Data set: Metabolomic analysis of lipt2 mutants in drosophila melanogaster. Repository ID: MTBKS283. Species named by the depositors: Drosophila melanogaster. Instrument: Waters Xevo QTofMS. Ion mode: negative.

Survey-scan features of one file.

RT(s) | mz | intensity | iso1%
871 | 99.005 | 6.1e0 | -
871 | 171.141 | 5.1e0 | -
871 | 72.943 | 5.1e0 | -
873 | 60.017 | 1.0e1 | -
874 | 422.333 | 8.8e0 | -
875 | 165.042 | 1.3e1 | -
875 | 161.913 | 9.1e0 | -
875 | 87.044 | 6.1e0 | -
875 | 600.316 | 4.5e0 | -
875 | 87.007 | 3.0e0 | -
875 | 201.857 | 9.1e0 | -
875 | 168.988 | 8.1e0 | -
875 | 116.927 | 7.1e0 | -
877 | 99.011 | 6.1e0 | -
877 | 68.996 | 3.0e0 | -
878 | 60.021 | 6.1e0 | -
880 | 125.040 | 6.1e0 | -
880 | 647.575 | 1.2e1 | -
881 | 354.228 | 9.1e0 | -
881 | 99.006 | 7.1e0 | -
882 | 580.360 | 1.5e1 | -
884 | 126.936 | 1.1e1 | -
885 | 105.020 | 1.1e1 | -
885 | 592.301 | 6.1e0 | -
886 | 231.870 | 9.5e0 | -
886 | 60.018 | 7.7e0 | -
887 | 142.019 | 1.2e1 | -
891 | 168.990 | 9.1e0 | -
892 | 773.482 | 8.1e0 | -
892 | 202.858 | 7.9e0 | -
892 | 293.179 | 6.7e0 | -
892 | 331.274 | 1.3e1 | -
892 | 61.985 | 1.2e1 | -
894 | 87.044 | 6.1e0 | -
894 | 102.016 | 4.1e0 | -
896 | 68.998 | 6.1e0 | -
897 | 253.214 | 1.2e1 | -
898 | 328.212 | 6.9e0 | -
898 | 309.013 | 5.1e0 | -
901 | 437.334 | 1.3e1 | -
901 | 202.099 | 2.4e0 | -
903 | 135.894 | 1.3e1 | -
903 | 277.211 | 5.1e0 | -
904 | 113.984 | 9.1e0 | -
905 | 523.334 | 1.4e1 | -
905 | 409.289 | 8.1e0 | -
907 | 68.998 | 6.1e0 | -
908 | 872.444 | 1.2e1 | -
909 | 143.027 | 1.0e1 | -
909 | 125.047 | 8.1e0 | -
910 | 223.020 | 8.1e0 | -
910 | 128.034 | 1.0e1 | -
910 | 301.235 | 1.0e1 | -
911 | 126.935 | 1.1e1 | -
911 | 75.009 | 4.1e0 | -
912 | 113.995 | 1.2e1 | -
913 | 227.198 | 1.4e1 | -
913 | 451.351 | 1.3e1 | -
913 | 91.002 | 1.1e1 | -
913 | 697.510 | 7.1e0 | -
914 | 307.234 | 1.2e1 | -
915 | 102.929 | 1.6e1 | -
915 | 311.290 | 8.1e0 | -
915 | 157.009 | 7.3e0 | -
916 | 370.957 | 5.1e0 | -
916 | 339.329 | 3.0e0 | -
917 | 102.958 | 1.3e1 | -
917 | 762.508 | 5.1e0 | -
917 | 171.139 | 4.1e0 | -
917 | 143.024 | 1.0e1 | -
917 | 194.992 | 8.1e0 | -
917 | 148.066 | 6.1e0 | -
917 | 193.082 | 3.0e0 | -
918 | 182.990 | 1.3e1 | -
918 | 142.977 | 5.1e0 | -
918 | 157.077 | 3.0e0 | -
919 | 197.001 | 1.3e1 | -
919 | 60.017 | 7.7e0 | -
919 | 277.005 | 6.1e0 | -
919 | 234.978 | 6.1e0 | -
920 | 128.004 | 1.6e1 | -
920 | 180.970 | 1.4e1 | -
920 | 121.033 | 8.1e0 | -
920 | 87.044 | 7.1e0 | -
920 | 61.015 | 3.0e0 | -
921 | 227.203 | 1.4e1 | -
921 | 527.432 | 5.5e0 | -
921 | 83.019 | 5.1e0 | -
922 | 143.096 | 7.1e0 | -
922 | 662.469 | 1.0e1 | -
922 | 351.255 | 7.1e0 | -
922 | 276.996 | 7.1e0 | -
922 | 129.058 | 7.1e0 | -
922 | 437.342 | 5.1e0 | -
922 | 84.989 | 5.1e0 | -
922 | 105.017 | 5.0e0 | -
922 | 177.093 | 4.1e0 | -
923 | 84.940 | 5.1e0 | -
924 | 115.074 | 6.9e0 | -
924 | 911.508 | 4.2e0 | -
924 | 200.167 | 5.1e0 | -
924 | 59.981 | 3.0e0 | -
924 | 184.106 | 3.0e0 | -
926 | 113.986 | 1.1e1 | -
926 | 223.015 | 1.1e1 | -
926 | 134.045 | 6.1e0 | -
926 | 212.982 | 5.1e0 | -
926 | 302.962 | 3.0e0 | -
927 | 103.041 | 4.1e0 | -
927 | 745.490 | 2.0e0 | -
927 | 570.456 | 1.0e1 | -
927 | 657.495 | 7.1e0 | -
927 | 75.010 | 4.1e0 | -
928 | 555.430 | 1.3e1 | -
928 | 675.480 | 8.1e0 | -
928 | 159.098 | 4.1e0 | -
929 | 256.230 | 1.5e1 | -
929 | 180.973 | 1.0e1 | -
929 | 125.041 | 6.1e0 | -
930 | 148.061 | 3.0e0 | -
931 | 337.236 | 5.1e0 | -
931 | 102.927 | 3.0e0 | -
932 | 807.491 | 1.6e1 | -
933 | 962.553 | 4.1e0 | -
933 | 131.068 | 4.1e0 | -
934 | 128.004 | 1.5e1 | -
934 | 874.484 | 9.1e0 | -
934 | 280.243 | 9.1e0 | -
934 | 875.503 | 6.1e0 | -
934 | 253.218 | 5.1e0 | -
935 | 262.971 | 1.3e1 | -
935 | 68.996 | 7.1e0 | -
935 | 102.932 | 6.7e0 | -
935 | 341.117 | 5.9e0 | -
936 | 505.339 | 1.4e1 | -
936 | 148.058 | 5.1e0 | -
936 | 845.536 | 1.2e1 | -
936 | 641.498 | 4.1e0 | -
937 | 248.964 | 1.5e1 | -
937 | 113.989 | 1.1e1 | -
937 | 859.558 | 6.1e0 | -
938 | 656.525 | 5.1e0 | -
940 | 683.504 | 1.3e1 | -
941 | 871.566 | 1.5e1 | -
941 | 938.525 | 8.1e0 | -
941 | 832.593 | 5.1e0 | -
941 | 97.009 | 5.1e0 | -
941 | 796.523 | 9.5e0 | -
941 | 899.590 | 5.1e0 | -
942 | 162.984 | 3.0e0 | -
943 | 87.044 | 8.1e0 | -
943 | 784.503 | 4.1e0 | -
943 | 61.020 | 2.0e0 | -
943 | 898.564 | 8.1e0 | -
944 | 365.261 | 3.0e0 | -
945 | 248.956 | 8.5e0 | -
945 | 746.239 | 8.1e0 | -
945 | 101.019 | 5.1e0 | -
945 | 744.818 | 6.1e0 | -
946 | 876.529 | 9.1e0 | -
946 | 101.052 | 3.0e0 | -
946 | 756.514 | 2.0e0 | -
947 | 897.580 | 1.0e1 | -
947 | 141.235 | 3.0e0 | -
948 | 171.137 | 4.1e0 | -
948 | 78.958 | 2.0e0 | -
948 | 131.948 | 1.4e1 | -
949 | 212.976 | 5.4e0 | -
949 | 827.592 | 3.0e0 | -
949 | 309.172 | 2.0e0 | -
950 | 351.258 | 1.1e1 | -
950 | 787.582 | 9.1e0 | -
950 | 121.027 | 9.1e0 | -
950 | 179.063 | 8.1e0 | -
950 | 209.002 | 1.5e1 | -
950 | 667.481 | 5.8e0 | -
950 | 398.950 | 5.1e0 | -
950 | 113.274 | 4.1e0 | -
951 | 180.973 | 1.6e1 | -
951 | 276.992 | 1.1e1 | -
951 | 84.991 | 9.1e0 | -
951 | 61.984 | 5.1e0 | -
951 | 694.479 | 2.9e0 | -
951 | 238.925 | 2.0e0 | -
952 | 98.939 | 1.6e1 | -
952 | 104.956 | 4.1e0 | -
952 | 591.269 | 9.1e0 | -
952 | 347.215 | 7.9e0 | -
952 | 592.294 | 6.1e0 | -
952 | 370.968 | 5.1e0 | -
952 | 929.708 | 4.1e0 | -
952 | 115.920 | 4.1e0 | -
953 | 102.932 | 1.5e1 | -
953 | 194.989 | 1.4e1 | -
953 | 121.032 | 1.0e1 | -
953 | 403.267 | 9.1e0 | -
953 | 82.946 | 7.1e0 | -
953 | 527.459 | 3.0e0 | -
954 | 234.984 | 1.3e1 | -
954 | 479.367 | 1.2e1 | -
